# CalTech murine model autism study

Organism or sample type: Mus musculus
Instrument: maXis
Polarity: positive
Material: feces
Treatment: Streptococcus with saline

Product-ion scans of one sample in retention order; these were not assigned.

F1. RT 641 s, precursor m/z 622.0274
622.029 (999), 618.477 (137), 455.993 (134), 620.444 (102), 619.442 (87), 539.995 (76), 619.398 (70), 620.376 (70), 137.063 (69), 207.116 (65)

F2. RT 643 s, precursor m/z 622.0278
622.027 (999), 619.367 (172), 618.472 (132), 620.446 (118), 619.473 (111), 618.540 (103), 402.335 (97), 255.983 (87), 429.396 (87), 448.173 (85)

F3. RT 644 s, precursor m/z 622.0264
622.026 (999), 619.364 (115), 618.474 (109), 620.364 (97), 540.003 (96), 620.429 (91), 451.322 (85), 269.942 (79), 619.434 (77), 245.933 (76)

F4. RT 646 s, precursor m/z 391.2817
391.278 (999), 389.323 (171), 373.359 (110), 278.018 (95), 176.965 (89), 215.179 (89), 383.308 (89), 107.078 (79), 232.025 (79), 238.030 (79)

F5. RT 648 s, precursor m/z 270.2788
270.280 (999), 111.114 (137), 159.095 (115), 139.147 (97), 186.885 (83), 172.990 (72), 171.116 (65), 201.200 (65)

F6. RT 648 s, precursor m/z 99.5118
97.009 (999), 98.006 (272), 79.995 (115), 88.002 (115)

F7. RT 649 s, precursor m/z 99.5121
97.009 (999), 88.006 (272), 98.009 (173)

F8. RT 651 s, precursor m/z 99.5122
97.009 (999), 88.023 (240), 98.002 (226)

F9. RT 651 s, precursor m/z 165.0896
165.091 (999), 102.966 (129)

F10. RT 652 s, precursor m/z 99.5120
97.008 (999), 88.001 (312), 96.986 (196), 94.003 (169), 98.007 (148), 97.093 (79)

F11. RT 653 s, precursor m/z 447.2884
447.285 (999), 427.356 (442), 165.090 (324), 428.359 (299), 188.043 (88), 166.096 (70), 189.093 (51), 164.080 (47), 136.086 (43), 191.108 (43)

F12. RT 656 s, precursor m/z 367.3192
367.316 (999), 365.305 (393), 349.345 (105), 365.243 (93), 233.029 (72), 311.265 (67), 125.094 (62), 283.298 (62), 365.128 (60), 156.991 (57)

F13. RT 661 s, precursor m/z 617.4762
617.475 (999), 615.461 (282), 297.081 (54), 580.102 (49), 299.062 (44), 582.099 (41), 614.400 (39), 167.055 (38), 225.036 (38), 415.036 (38)

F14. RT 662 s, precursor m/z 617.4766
617.475 (999), 615.462 (199), 225.043 (133), 299.061 (102), 359.026 (97), 614.447 (91), 344.979 (76), 223.061 (73), 297.086 (59), 357.049 (57)

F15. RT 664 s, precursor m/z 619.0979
619.096 (999), 617.480 (300), 616.467 (89), 615.473 (88), 617.425 (84), 359.033 (61), 540.009 (58), 184.071 (47), 393.971 (44), 581.095 (41)

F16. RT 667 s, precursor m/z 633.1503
633.147 (999), 87.042 (350), 216.139 (158), 373.099 (157), 631.410 (138), 225.039 (134), 631.471 (129), 177.128 (112), 371.096 (105), 630.442 (105)

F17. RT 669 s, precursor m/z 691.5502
355.261 (999), 373.275 (745), 391.283 (285), 374.276 (264), 691.549 (263), 337.253 (245), 356.267 (238), 161.131 (166), 392.288 (97), 159.112 (93)

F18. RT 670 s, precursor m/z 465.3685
465.369 (999), 463.350 (441), 434.354 (48), 135.084 (41), 155.006 (40), 353.833 (25), 445.381 (24), 200.126 (23), 243.878 (23), 431.313 (23)

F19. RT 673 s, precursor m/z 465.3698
465.370 (999), 463.354 (269), 435.360 (48), 462.329 (27), 351.293 (24), 135.118 (23), 225.097 (21), 421.811 (21), 127.138 (20), 137.054 (19)

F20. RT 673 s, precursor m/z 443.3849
443.379 (999), 149.129 (953), 95.084 (889), 153.127 (834), 123.116 (825), 109.099 (798), 147.116 (733), 425.382 (697), 135.119 (641), 139.074 (614)

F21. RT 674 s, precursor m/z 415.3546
415.358 (999), 413.339 (297), 413.295 (174), 173.118 (129), 199.151 (121), 135.979 (118), 395.371 (118), 397.355 (115), 137.137 (112), 139.985 (107)

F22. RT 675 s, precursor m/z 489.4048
489.405 (999), 377.280 (788), 280.261 (400), 333.292 (320), 281.269 (165), 469.424 (134), 378.278 (128), 334.293 (79), 379.283 (65), 305.291 (54)

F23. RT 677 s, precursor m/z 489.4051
489.405 (999), 377.277 (969), 280.260 (492), 378.280 (260), 333.291 (188), 469.427 (117), 334.292 (112), 487.340 (93), 281.265 (91), 349.290 (64)

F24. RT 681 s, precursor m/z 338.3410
338.340 (999), 100.074 (111), 254.274 (109), 321.325 (102), 308.219 (91), 128.101 (78), 177.048 (76), 297.693 (76), 160.981 (73), 101.083 (67)

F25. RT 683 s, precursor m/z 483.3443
483.344 (999), 119.084 (47), 313.274 (43), 341.240 (43), 421.316 (40), 420.971 (39), 186.084 (27), 449.341 (27), 211.959 (26), 320.683 (26)

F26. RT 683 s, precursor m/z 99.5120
97.010 (999), 88.003 (694), 97.998 (88)

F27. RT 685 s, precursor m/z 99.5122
97.009 (999), 74.943 (221), 88.002 (221), 78.999 (171), 92.003 (157)

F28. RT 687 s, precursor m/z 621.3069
621.310 (999), 619.491 (707), 561.288 (487), 562.289 (134), 460.231 (119), 619.364 (104), 446.208 (92), 619.423 (84), 461.234 (79), 206.135 (61)

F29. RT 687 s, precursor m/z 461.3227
461.321 (999), 417.320 (185), 219.173 (145), 416.394 (125), 445.391 (125), 137.129 (117), 459.320 (117), 443.365 (108), 123.046 (105), 418.329 (102)

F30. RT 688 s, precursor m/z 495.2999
495.305 (999), 493.546 (112), 253.141 (110), 492.341 (94), 492.412 (84), 173.133 (82), 389.272 (82), 451.399 (77), 479.275 (77), 453.257 (72)

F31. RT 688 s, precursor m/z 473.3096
473.303 (999), 471.334 (592), 361.186 (416), 305.130 (291), 417.250 (247), 471.297 (220), 183.043 (122), 135.119 (119), 470.408 (116), 171.017 (113)

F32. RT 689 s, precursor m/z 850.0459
808.003 (999), 850.047 (544), 809.010 (185), 451.947 (131), 807.932 (111), 808.951 (110), 847.576 (101), 846.562 (100), 247.934 (85), 675.861 (83)

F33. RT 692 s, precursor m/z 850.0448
807.999 (999), 850.050 (274), 808.992 (107), 195.006 (85), 299.922 (79), 245.938 (75), 847.103 (73), 248.913 (72), 563.977 (72), 668.370 (71)

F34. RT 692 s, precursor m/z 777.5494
777.557 (999), 693.990 (246), 480.275 (192), 435.274 (179), 774.547 (143), 391.285 (119), 365.274 (116), 184.074 (104), 126.020 (88), 501.342 (88)

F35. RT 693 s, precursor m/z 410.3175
410.316 (999), 151.073 (663), 191.106 (405), 408.300 (119), 149.133 (109), 189.091 (103), 137.136 (97), 192.108 (82), 123.118 (74), 109.106 (72)

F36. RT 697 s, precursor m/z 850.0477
807.999 (999), 850.046 (334), 809.002 (238), 485.368 (168), 675.986 (132), 846.567 (83), 385.245 (74), 212.101 (72), 230.923 (65), 270.216 (63)

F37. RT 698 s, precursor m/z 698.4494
698.451 (999), 696.477 (144), 695.971 (133), 87.042 (110), 184.070 (57), 262.253 (46), 553.541 (41), 229.134 (39), 635.440 (34), 271.136 (32)

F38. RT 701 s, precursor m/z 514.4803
514.484 (999), 496.471 (783), 242.248 (321), 497.480 (293), 224.232 (283), 478.463 (232), 284.293 (230), 266.290 (153), 269.258 (123), 198.224 (121)

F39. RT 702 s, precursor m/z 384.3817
363.809 (999), 338.341 (976), 95.089 (931), 218.980 (863), 119.961 (795), 105.066 (772), 322.359 (726), 186.988 (704), 275.279 (636), 337.213 (636)

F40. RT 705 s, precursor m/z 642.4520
642.451 (999), 624.443 (856), 625.449 (375), 472.282 (364), 404.218 (348), 349.167 (219), 626.422 (201), 609.420 (195), 364.189 (174), 347.255 (135)

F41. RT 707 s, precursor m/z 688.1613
225.043 (999), 299.061 (702), 653.125 (678), 685.500 (675), 418.990 (660), 344.975 (644), 419.993 (644), 415.036 (614), 552.530 (614), 167.054 (574)

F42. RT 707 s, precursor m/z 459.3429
459.344 (999), 457.328 (671), 457.189 (62), 110.106 (57), 401.329 (57), 191.050 (50), 163.068 (48), 264.276 (48), 420.840 (48), 307.277 (47)

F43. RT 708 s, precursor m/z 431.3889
431.383 (999), 413.377 (599), 125.064 (507), 429.372 (443), 395.364 (419), 309.202 (404), 193.121 (385), 323.220 (380), 225.113 (312), 232.164 (312)

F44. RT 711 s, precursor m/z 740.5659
740.567 (999), 738.549 (139), 578.511 (53), 737.505 (22), 737.538 (21), 528.354 (20), 337.275 (18), 308.289 (18), 579.517 (14), 560.485 (13)

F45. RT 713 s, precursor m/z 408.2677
387.754 (999), 388.754 (551), 396.758 (330), 388.250 (231), 408.273 (193), 406.330 (190), 389.760 (166), 389.262 (154), 397.262 (154), 387.708 (149)

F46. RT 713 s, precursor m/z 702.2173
355.067 (999), 371.100 (738), 359.028 (733), 299.059 (728), 225.042 (722), 223.060 (527), 445.122 (363), 559.476 (324), 698.961 (316), 285.009 (296)

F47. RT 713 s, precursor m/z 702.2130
371.103 (999), 355.070 (919), 223.062 (785), 299.063 (726), 445.117 (644), 698.950 (628), 359.028 (461), 429.091 (395), 700.513 (374), 356.067 (371)

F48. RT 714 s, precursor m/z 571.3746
568.561 (999), 571.368 (826), 569.576 (453), 300.292 (373), 433.242 (316), 434.236 (293), 554.526 (286), 569.421 (266), 283.278 (193), 271.209 (183)

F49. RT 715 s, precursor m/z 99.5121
97.010 (999), 98.006 (535), 88.004 (387), 87.972 (211), 97.968 (162), 92.948 (141)

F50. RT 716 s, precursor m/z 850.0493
807.998 (999), 850.052 (358), 675.975 (118), 808.985 (111), 846.586 (79), 847.594 (73), 211.982 (64), 184.072 (63), 220.068 (63), 655.980 (61)

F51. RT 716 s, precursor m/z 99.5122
99.510 (999), 88.005 (613), 97.008 (403)

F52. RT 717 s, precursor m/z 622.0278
622.027 (999), 619.361 (172), 619.483 (93), 620.369 (82), 619.423 (80), 618.497 (73), 287.951 (65), 540.007 (64), 204.100 (58), 321.233 (55)

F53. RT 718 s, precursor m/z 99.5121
97.009 (999), 88.005 (901)

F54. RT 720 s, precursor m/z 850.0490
808.001 (999), 850.043 (246), 847.563 (151), 808.987 (135), 675.979 (110), 807.900 (74), 509.461 (59), 451.945 (58), 846.595 (55), 543.963 (53)

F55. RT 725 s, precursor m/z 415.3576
151.073 (999), 415.360 (675), 191.105 (267), 177.089 (194), 149.022 (176), 127.148 (143), 205.128 (96), 397.345 (86), 162.069 (66), 85.099 (65)

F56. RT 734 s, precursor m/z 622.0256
622.028 (999), 619.511 (475), 619.121 (202), 620.524 (165), 620.374 (159), 619.465 (138), 619.373 (135), 618.481 (83), 115.075 (78), 540.002 (72)

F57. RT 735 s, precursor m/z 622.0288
622.031 (999), 619.514 (334), 619.125 (290), 619.366 (202), 620.368 (138), 620.485 (119), 620.117 (111), 619.440 (107), 540.000 (94), 393.964 (86)

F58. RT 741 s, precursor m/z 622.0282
622.030 (999), 619.493 (255), 619.363 (219), 540.012 (160), 339.336 (150), 620.493 (131), 145.062 (95), 620.363 (94), 619.408 (88), 158.086 (72)

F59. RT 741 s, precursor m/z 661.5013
661.498 (999), 659.513 (224), 658.515 (207), 177.053 (203), 658.471 (164), 521.462 (133), 321.237 (129), 317.060 (82), 363.250 (82), 326.263 (79)

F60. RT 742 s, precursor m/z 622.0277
622.025 (999), 619.497 (249), 339.336 (232), 619.378 (213), 393.972 (109), 322.300 (103), 619.336 (100), 619.456 (98), 237.223 (97), 106.046 (91)

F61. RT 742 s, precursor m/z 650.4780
509.457 (999), 650.481 (992), 647.447 (378), 510.462 (348), 647.502 (281), 648.437 (165), 256.950 (160), 631.458 (154), 562.437 (131), 648.485 (106)

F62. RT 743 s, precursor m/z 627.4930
627.497 (999), 625.474 (554), 609.488 (300), 294.238 (263), 237.221 (246), 295.243 (186), 266.245 (154), 145.059 (151), 610.495 (120), 624.470 (110)

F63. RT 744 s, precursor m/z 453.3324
453.336 (999), 155.008 (178), 183.036 (164), 187.038 (133), 392.744 (83), 413.259 (83), 348.111 (77), 185.044 (69), 79.055 (67), 225.250 (67)

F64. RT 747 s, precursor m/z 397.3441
397.340 (999), 109.068 (192), 327.270 (153), 313.223 (120), 133.099 (115), 395.335 (112), 311.324 (110), 395.391 (99), 171.139 (96), 174.084 (96)

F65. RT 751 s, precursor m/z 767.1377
767.133 (999), 764.173 (117), 418.991 (64), 729.137 (60), 765.182 (60), 167.055 (58), 223.063 (54), 764.493 (53), 420.002 (47), 299.060 (41)

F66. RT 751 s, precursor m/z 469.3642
469.366 (999), 216.139 (654), 201.114 (158), 173.084 (145), 186.091 (58), 187.094 (51), 216.114 (48), 239.149 (43), 440.787 (42), 450.192 (37)

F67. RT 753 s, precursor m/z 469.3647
469.364 (999), 216.138 (356), 201.115 (310), 188.104 (48), 173.080 (46), 466.534 (41), 202.119 (37), 429.322 (34), 467.392 (34), 191.105 (32)

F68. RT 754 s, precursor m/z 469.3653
469.365 (999), 216.136 (660), 201.114 (357), 207.103 (140), 217.143 (101), 467.378 (79), 205.119 (74), 155.931 (56), 165.085 (52), 172.077 (50)

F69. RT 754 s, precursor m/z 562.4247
562.424 (999), 559.382 (176), 308.129 (175), 294.113 (111), 295.117 (79), 392.226 (69), 559.514 (61), 406.236 (49), 378.205 (49), 364.195 (44)

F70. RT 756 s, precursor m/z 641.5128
294.242 (999), 641.509 (701), 237.221 (477), 145.058 (351), 623.496 (344), 363.250 (332), 399.289 (301), 295.243 (291), 330.264 (252), 381.277 (251)

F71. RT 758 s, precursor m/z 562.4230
562.426 (999), 542.493 (152), 308.131 (113), 559.382 (104), 378.205 (103), 350.177 (101), 262.254 (98), 308.289 (95), 309.130 (80), 295.115 (75)

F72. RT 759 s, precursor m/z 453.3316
453.337 (999), 187.036 (616), 451.369 (86), 184.045 (65), 183.034 (60), 451.324 (58), 89.060 (57), 127.002 (50), 205.041 (50), 323.700 (49)

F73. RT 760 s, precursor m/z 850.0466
807.998 (999), 850.046 (291), 809.004 (183), 675.982 (157), 846.558 (123), 261.216 (100), 834.580 (94), 695.970 (83), 835.577 (82), 563.967 (75)

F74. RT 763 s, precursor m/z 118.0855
118.085 (999), 94.943 (59)

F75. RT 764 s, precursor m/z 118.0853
118.085 (999), 94.941 (54)

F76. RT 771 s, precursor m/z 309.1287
309.132 (999), 245.035 (122), 307.256 (99), 207.137 (95), 181.010 (87), 240.971 (87), 123.112 (83), 121.101 (79), 307.188 (79), 183.061 (75)

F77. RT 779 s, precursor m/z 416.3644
416.365 (999), 151.074 (750), 150.066 (165), 191.107 (117), 152.080 (109), 177.089 (51), 163.077 (34), 192.104 (31), 205.125 (26), 164.081 (24)

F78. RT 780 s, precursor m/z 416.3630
416.363 (999), 151.074 (435), 191.107 (143), 150.068 (104), 152.079 (46), 177.088 (39), 205.126 (34), 122.073 (31), 164.118 (24), 187.106 (19)

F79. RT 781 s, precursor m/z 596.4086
596.409 (999), 204.101 (639), 310.310 (411), 323.152 (354), 512.315 (222), 593.596 (173), 594.602 (164), 322.142 (124), 348.159 (117), 205.102 (112)

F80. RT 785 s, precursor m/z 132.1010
132.103 (999), 106.015 (879), 115.964 (327), 86.094 (270), 121.965 (270), 89.002 (232), 100.021 (226), 118.025 (226), 97.007 (220), 120.025 (214)

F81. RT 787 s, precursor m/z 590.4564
587.544 (999), 590.457 (693), 588.554 (475), 574.424 (388), 575.424 (135), 202.120 (129), 292.259 (78), 576.429 (63), 310.311 (60), 588.380 (59)

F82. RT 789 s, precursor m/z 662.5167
644.502 (999), 662.521 (873), 350.176 (424), 659.523 (364), 645.497 (348), 523.474 (345), 629.483 (280), 378.206 (272), 363.181 (235), 630.482 (199)

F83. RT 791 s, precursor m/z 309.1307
309.128 (999), 270.285 (131), 265.186 (96), 237.136 (87), 278.177 (84), 121.107 (78), 189.109 (78), 251.086 (78), 293.282 (78), 109.102 (75)

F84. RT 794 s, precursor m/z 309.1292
309.132 (999), 85.069 (158), 171.013 (117), 82.073 (108), 123.119 (108), 254.249 (108), 307.221 (108), 135.117 (104), 108.045 (100), 190.098 (100)

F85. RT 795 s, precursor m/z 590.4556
590.458 (999), 587.546 (492), 588.555 (194), 574.427 (135), 295.116 (97), 308.127 (94), 420.254 (60), 294.106 (52), 378.205 (49), 309.137 (44)

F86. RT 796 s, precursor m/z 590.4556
590.457 (999), 587.549 (462), 308.127 (140), 588.550 (137), 294.113 (120), 392.222 (84), 574.418 (70), 295.117 (63), 378.209 (55), 174.093 (44)

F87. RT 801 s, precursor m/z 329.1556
329.158 (999), 263.896 (109), 219.184 (104), 283.899 (89), 239.239 (84), 327.257 (79), 212.879 (76), 171.013 (74), 244.123 (74), 281.912 (69)

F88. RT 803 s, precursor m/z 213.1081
213.109 (999), 130.098 (203)

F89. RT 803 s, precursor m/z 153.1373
153.136 (999), 135.053 (102), 110.069 (86), 110.060 (73), 127.938 (70), 124.082 (38)

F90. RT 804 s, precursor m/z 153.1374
153.136 (999), 107.087 (90), 112.063 (90), 95.058 (62), 110.069 (55)

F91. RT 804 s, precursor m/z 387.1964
387.194 (999), 385.240 (250), 339.348 (163), 341.190 (156), 297.110 (105), 249.040 (85), 283.151 (85), 285.136 (81), 305.990 (71), 385.169 (71)

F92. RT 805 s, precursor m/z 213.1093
213.112 (999), 97.103 (195), 130.070 (133), 84.078 (115), 178.976 (115), 113.130 (102), 153.127 (97), 131.087 (75)

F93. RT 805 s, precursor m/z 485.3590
485.356 (999), 119.008 (428), 411.315 (98), 483.293 (90), 313.272 (79), 368.247 (69), 465.857 (60), 218.153 (56), 411.289 (56), 97.105 (54)

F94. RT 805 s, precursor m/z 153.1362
153.138 (999), 135.923 (94), 94.897 (85), 134.070 (66)

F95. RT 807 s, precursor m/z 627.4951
627.497 (999), 625.479 (151), 347.253 (98), 624.445 (47), 625.551 (46), 469.793 (40), 625.302 (38), 625.402 (38), 87.043 (37), 108.086 (28)

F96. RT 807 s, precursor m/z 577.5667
577.566 (999), 341.353 (379), 339.334 (316), 367.370 (137), 313.320 (110), 322.305 (87), 296.289 (72), 321.232 (66), 340.337 (56), 86.096 (54)

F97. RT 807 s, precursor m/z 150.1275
150.129 (999), 91.054 (111)

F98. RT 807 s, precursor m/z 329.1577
329.158 (999), 263.892 (402), 240.879 (130), 265.795 (102), 83.083 (99), 230.890 (92), 153.135 (85), 292.282 (85), 315.062 (82), 283.139 (78)

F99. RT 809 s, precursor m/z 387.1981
387.196 (999), 385.259 (289), 275.114 (127), 341.190 (95), 237.107 (77), 361.970 (74), 207.106 (72), 272.036 (72), 315.059 (72), 147.114 (66)

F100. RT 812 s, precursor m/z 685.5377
685.539 (999), 683.535 (111), 263.164 (83), 683.445 (52), 164.002 (49), 682.531 (47), 108.090 (42), 379.255 (38), 264.167 (36), 202.125 (34)

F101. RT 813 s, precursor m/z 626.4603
216.138 (999), 201.112 (435), 626.456 (395), 217.144 (247), 218.149 (180), 202.117 (141), 409.310 (125), 623.464 (99), 188.108 (94), 610.415 (88)

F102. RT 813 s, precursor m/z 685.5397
685.536 (999), 683.514 (102), 263.160 (100), 682.531 (53), 683.942 (42), 445.356 (38), 445.390 (37), 554.387 (37), 190.123 (36), 447.288 (36)

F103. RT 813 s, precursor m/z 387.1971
387.199 (999), 385.253 (574), 302.986 (79), 342.208 (75), 201.093 (55), 125.125 (53), 221.040 (53), 121.061 (51), 94.072 (48), 251.167 (48)

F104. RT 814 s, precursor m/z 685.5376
685.533 (999), 683.520 (86), 682.479 (79), 205.013 (55), 683.471 (55), 585.447 (52), 445.368 (40), 257.214 (39), 682.546 (37), 195.103 (36)

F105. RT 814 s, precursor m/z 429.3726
427.299 (999), 429.376 (733), 165.091 (598), 331.276 (90), 177.087 (88), 204.115 (88), 176.117 (85), 188.086 (85), 131.086 (74), 427.370 (74)

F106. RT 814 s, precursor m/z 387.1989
387.198 (999), 385.253 (337), 339.340 (110), 208.154 (80), 346.177 (57), 362.854 (55), 343.221 (51), 123.043 (50), 338.264 (48), 83.086 (37)

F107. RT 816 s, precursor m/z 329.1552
329.159 (999), 281.897 (253), 263.883 (233), 283.150 (158), 253.909 (118), 286.899 (118), 286.993 (118), 289.886 (118), 234.899 (111), 321.080 (107)

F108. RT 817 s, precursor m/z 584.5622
584.565 (999), 566.547 (467), 298.312 (384), 548.532 (181), 582.874 (177), 582.365 (156), 268.259 (140), 280.296 (101), 316.315 (65), 567.562 (65)

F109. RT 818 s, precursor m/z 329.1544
329.154 (999), 245.897 (124), 263.888 (118), 174.992 (100), 308.215 (97), 327.180 (92), 83.087 (89), 219.885 (87), 283.151 (82), 90.974 (76)

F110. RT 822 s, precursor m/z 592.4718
592.472 (999), 590.474 (781), 576.440 (692), 577.443 (182), 548.406 (89), 202.119 (74), 188.105 (74), 589.384 (67), 578.449 (63), 589.447 (52)

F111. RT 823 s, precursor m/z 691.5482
691.550 (999), 689.449 (41), 689.571 (31), 688.557 (31), 689.507 (21), 87.044 (20), 667.445 (14), 282.277 (13), 671.528 (12), 462.804 (11)

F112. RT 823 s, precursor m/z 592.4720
592.473 (999), 590.472 (591), 576.442 (525), 577.443 (365), 202.121 (93), 590.381 (63), 549.420 (48), 578.441 (44), 294.111 (42), 188.107 (42)

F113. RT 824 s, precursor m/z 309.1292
309.130 (999), 307.239 (130), 194.197 (86), 307.191 (83), 291.246 (74), 82.945 (59), 154.014 (56), 227.090 (56), 242.898 (56), 250.110 (56)

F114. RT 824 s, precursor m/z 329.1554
329.158 (999), 235.892 (159), 327.175 (159), 263.885 (144), 125.135 (133), 240.871 (133), 279.909 (115), 114.090 (107), 158.013 (104), 127.145 (92)

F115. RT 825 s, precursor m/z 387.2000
387.197 (999), 385.256 (525), 341.189 (108), 385.300 (89), 385.210 (79), 354.221 (65), 305.857 (60), 80.952 (57), 320.966 (57), 151.107 (55)

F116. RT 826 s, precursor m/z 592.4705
592.472 (999), 576.439 (462), 577.442 (148), 590.474 (88), 202.121 (82), 548.415 (65), 578.450 (31), 217.146 (26), 590.367 (23), 188.105 (22)

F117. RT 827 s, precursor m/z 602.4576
602.456 (999), 321.131 (138), 322.139 (107), 599.467 (93), 293.140 (83), 600.488 (63), 502.332 (60), 323.146 (58), 587.445 (56), 446.269 (51)

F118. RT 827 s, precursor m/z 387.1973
387.198 (999), 385.253 (251), 341.189 (218), 219.204 (125), 385.204 (115), 385.170 (108), 385.401 (78), 139.143 (69), 329.157 (52), 163.146 (50)
